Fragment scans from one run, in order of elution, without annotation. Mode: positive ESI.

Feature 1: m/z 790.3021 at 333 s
strong (>30%): 456.2211 715.1810 773.2620 774.2241
medium (5-30%): 286.2320 356.2791 400.2100 439.2680 457.1750 460.0330 473.0531 515.3110 528.1151 531.2590 559.2390 576.2820 603.2180 627.1150 687.2241 699.3950 712.2860 716.1520 733.4731 734.3210 754.3611 772.3511
weak (<5%): 245.1061 381.0271 399.3280 406.0620 421.4590 475.1850 569.0780 653.0810 757.2390 774.8820

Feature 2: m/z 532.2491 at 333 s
strong (>30%): 418.1480 496.2451 514.2220 515.1440 523.3621
medium (5-30%): 234.2381 312.1060 351.9970 362.1810 366.0360 377.1330 397.2810 403.1680 405.3581 436.2771 442.2870 447.0990 466.1770 467.2201 469.1920 474.9631 476.2881 478.1510 479.3300 486.1020 487.0280 487.9920 497.0431 497.9051 500.6811 504.1820 505.2920 513.1120 517.4570 518.5190 524.0780

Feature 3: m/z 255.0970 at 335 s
strong (>30%): 209.1191 237.1021
medium (5-30%): 182.0880 195.1151 207.1491 210.0781 211.0640 219.0701 225.1211 227.0851 238.0580
weak (<5%): 181.1201 196.0021 206.1480 208.1331 226.1200

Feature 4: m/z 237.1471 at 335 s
strong (>30%): 182.1441 207.0991 209.1030 219.1081
medium (5-30%): 195.1180 206.1451 208.0571 210.0980 220.1581 222.1191
weak (<5%): 181.0470 183.0871

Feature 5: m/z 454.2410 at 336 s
strong (>30%): 426.2591
medium (5-30%): 188.1011 284.1611 341.1861 427.2081 436.1850 437.2161

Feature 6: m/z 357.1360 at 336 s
strong (>30%): 187.1081 243.1541 244.0941 329.1281 339.1581
medium (5-30%): 132.9931 170.0771 171.0221 225.0501 228.1581 282.1320 300.0980 311.1521 312.0991 329.7490
weak (<5%): 130.0481 197.1330 198.1281 254.1140 255.9530 294.1411 328.2471 340.0540

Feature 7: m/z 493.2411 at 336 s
strong (>30%): 465.2001 475.2371
medium (5-30%): 269.0910 337.1580 365.2030 368.1211 380.2370 396.1851 420.2090 422.1400 424.1620 436.2361 448.2541 466.2491 476.1600
weak (<5%): 224.1360 234.1750 268.2540 309.1160 313.0341 339.4160 344.9840 366.2061 379.3310 391.4671 394.1180 447.0301

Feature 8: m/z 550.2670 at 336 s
strong (>30%): 522.2341 532.2690
medium (5-30%): 269.0930 365.1900 437.1701 453.2231 479.3331 493.2241 505.2470 506.2331 523.2570 533.2500
weak (<5%): 319.2171 326.1880 337.2121 366.1371 380.2320 422.1530 436.2050 438.1291 475.1681 477.1821 481.1830 494.1420 521.4830

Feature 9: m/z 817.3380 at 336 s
strong (>30%): 798.2731 799.3751 800.2801
medium (5-30%): 286.0450 383.0980 475.1490 532.2181 584.1980 600.0670 601.0930 604.2760 613.9920 628.2441 646.3921 673.3701 674.1850 701.3981 702.1791 703.2010 704.3030 720.2620 722.2231 741.4481 751.2111 752.2761 756.3000 763.2430 771.3331 773.3311 780.2841 781.2661 782.2371 788.1380 792.5500 807.6191 808.3181

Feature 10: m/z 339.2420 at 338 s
strong (>30%): 169.1711 268.1530
medium (5-30%): 115.1041 225.1631 226.1191 254.0860 322.1631
weak (<5%): 223.1280 294.2241

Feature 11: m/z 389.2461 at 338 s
strong (>30%): 323.1711 371.1750
medium (5-30%): 245.1971 324.1111 353.1660 372.1941
weak (<5%): 370.2941

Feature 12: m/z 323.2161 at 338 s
strong (>30%): 164.0751 210.1651 277.1581
medium (5-30%): 96.0451 164.9671 211.1251 278.1541
weak (<5%): 141.0841

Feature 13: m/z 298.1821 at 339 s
strong (>30%): 130.0141
medium (5-30%): 169.1331 252.1091 253.1231 255.0920 270.1541 271.1091 280.1161 281.1081
weak (<5%): 130.9940 168.0131 211.0421 238.9941 254.1220 256.1501 268.1341 269.1571

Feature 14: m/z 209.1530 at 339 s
strong (>30%): 84.0791 125.0891 181.1241
medium (5-30%): 70.0251 112.1481 153.1251 182.1401
weak (<5%): 84.9471 126.0801

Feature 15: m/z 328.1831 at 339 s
strong (>30%): 209.1511
medium (5-30%): 125.0631 181.1141 210.1241 300.1920 310.1241
weak (<5%): 120.0640 188.0681 195.0601 269.1550 283.1750 284.1640 286.1470 299.2451 301.0781 309.1750 311.1260

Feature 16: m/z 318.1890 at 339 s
strong (>30%): 209.1631 290.1871
medium (5-30%): 175.1271 176.1080 193.1521 210.0780 291.1720 300.1171
weak (<5%): 125.0681 148.0991 179.1130 181.1201 275.0920 301.1490

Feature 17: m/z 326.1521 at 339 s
strong (>30%): 209.1071 298.1701 308.1271 309.0871
medium (5-30%): 125.1121 133.0741 181.0770 181.9621 195.0741 207.0660 211.0551 212.1391 214.1890 236.0080 237.0981 252.1081 253.0560 257.0840 266.1441 267.0531 280.1980 281.1230 282.8751 284.0561 290.1631 291.0780 295.9940 296.9450 299.1871 309.8891
weak (<5%): 261.0080 265.0751 268.0750 269.3281 285.0300 295.1360

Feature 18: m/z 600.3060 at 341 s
strong (>30%): 564.2411 581.2321 582.1680 583.2250
medium (5-30%): 189.1561 343.1651 429.2410 453.2020 456.2331 457.1490 474.0001 481.2620 501.9850 508.3130 509.4481 513.3080 531.2000 534.2010 535.1620 547.0260 563.1801 565.2230 571.2240 572.1400 573.1700 576.2410 584.1180
weak (<5%): 231.9450 386.2930 394.2390 408.0211 486.2420 545.2671 561.7820 579.5830 592.2480

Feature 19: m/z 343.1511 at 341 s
strong (>30%): 155.0771 189.1311
medium (5-30%): 127.0941 268.0660
weak (<5%): 222.8951 268.9691 325.1011 326.0940

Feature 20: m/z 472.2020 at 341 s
strong (>30%): 444.2021 454.2020
medium (5-30%): 268.1561 325.1341 375.1571 387.1060 427.1820 445.1761 455.1960
weak (<5%): 228.1230 290.1910 314.1731 359.1221 376.0871 388.0851 428.1851

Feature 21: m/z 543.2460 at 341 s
strong (>30%): 498.2001 515.2451 525.1940
medium (5-30%): 285.1051 286.0840 325.1031 328.1690 387.2111 396.1181 415.1920 446.1360 458.1781 470.2080 471.2000 472.1801 473.2231 499.2411 516.1981 526.2191
weak (<5%): 211.1441 228.2051 231.1550 268.1951 304.9601 318.1200 361.2811 388.1331 416.4030 418.1610 430.2090 444.1551 447.1181 454.4200 459.0881 497.0591

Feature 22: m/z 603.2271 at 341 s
strong (>30%): 387.1701 415.2141
medium (5-30%): 290.1250 318.1631 388.1771 416.1840 506.1441 507.1211 585.2290
weak (<5%): 189.1350 417.0881 500.1461 516.1880 528.0850

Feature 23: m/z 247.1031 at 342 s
strong (>30%): 136.0841 202.0541
medium (5-30%): 153.0541 219.1160
weak (<5%): 125.0761 137.0601 203.0301 229.1151

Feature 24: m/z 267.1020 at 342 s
strong (>30%): 207.1501 208.1470
medium (5-30%): 182.0770 209.0970 211.1351 221.1291 222.1121 237.1001 239.1531 240.0951 249.1391
weak (<5%): 183.0170 193.0550 195.0971 206.1881 219.2190 223.0801 238.0771 248.0880 250.1490

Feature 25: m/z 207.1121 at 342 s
strong (>30%): 193.0711
medium (5-30%): 177.9900 179.0520 203.1471 205.0580
weak (<5%): 69.9500 135.1061 136.1411 137.0990 150.9621 180.1380 181.0820 182.0890

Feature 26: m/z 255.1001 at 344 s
strong (>30%): 209.1310 237.0451
medium (5-30%): 195.1151 207.0911 208.0411 210.1051 211.0860 219.1071 225.1291 226.0631 227.1051 238.0991
weak (<5%): 182.0170 183.0480 196.1601 206.0411 212.0081 224.1461 227.9891 236.2661

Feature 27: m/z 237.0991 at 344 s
strong (>30%): 207.0511 209.1091 219.1721
medium (5-30%): 181.0021 182.1281 183.1191 195.0680 208.1451 210.1851 220.0210 221.2701 222.2421 223.1340
weak (<5%): 205.9021 234.8740

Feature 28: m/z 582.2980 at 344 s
strong (>30%): 483.2290 554.3021 564.2770
medium (5-30%): 355.1860 367.1690 383.2021 384.1830 412.1941 426.1441 454.2511 455.2580 469.2550 484.1750 509.2661 511.2421 512.1600 537.2651 538.3251 555.2640 565.2990
weak (<5%): 284.0891 299.1981 409.2070 424.1960 451.3430 470.0820 480.3311 493.1861 510.3361 515.3781 517.2841 525.2090 526.2380 553.2241 563.1920

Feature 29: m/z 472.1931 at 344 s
strong (>30%): 189.1141 284.1821
medium (5-30%): 171.0051 190.0360 256.2301 285.1400 302.1530 397.1471 397.9711
weak (<5%): 227.0640 445.4091 453.0510 455.2661

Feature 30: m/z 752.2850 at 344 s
strong (>30%): 451.1770 717.1791 733.2801 734.1910 735.2391
medium (5-30%): 264.3260 428.1201 440.1200 463.3491 537.2340 543.1900 563.2390 568.2021 569.2281 579.3801 580.1791 608.3600 636.4481 663.2061 669.9700 672.3541 687.3210 689.4301 698.2451 699.9891 707.2220 708.1631 715.2081 715.9891 719.8020 723.2690 724.2950 725.5231 728.3390 743.2600 743.9031

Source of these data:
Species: Trichophyton erinacei
MS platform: Orbitrap Fusion
Strain: IMI 101051
Medium: Sabouraud dextrose broth
Extract: HP-20 resin, acetone eluate
Material: culture broth extract
Dataset: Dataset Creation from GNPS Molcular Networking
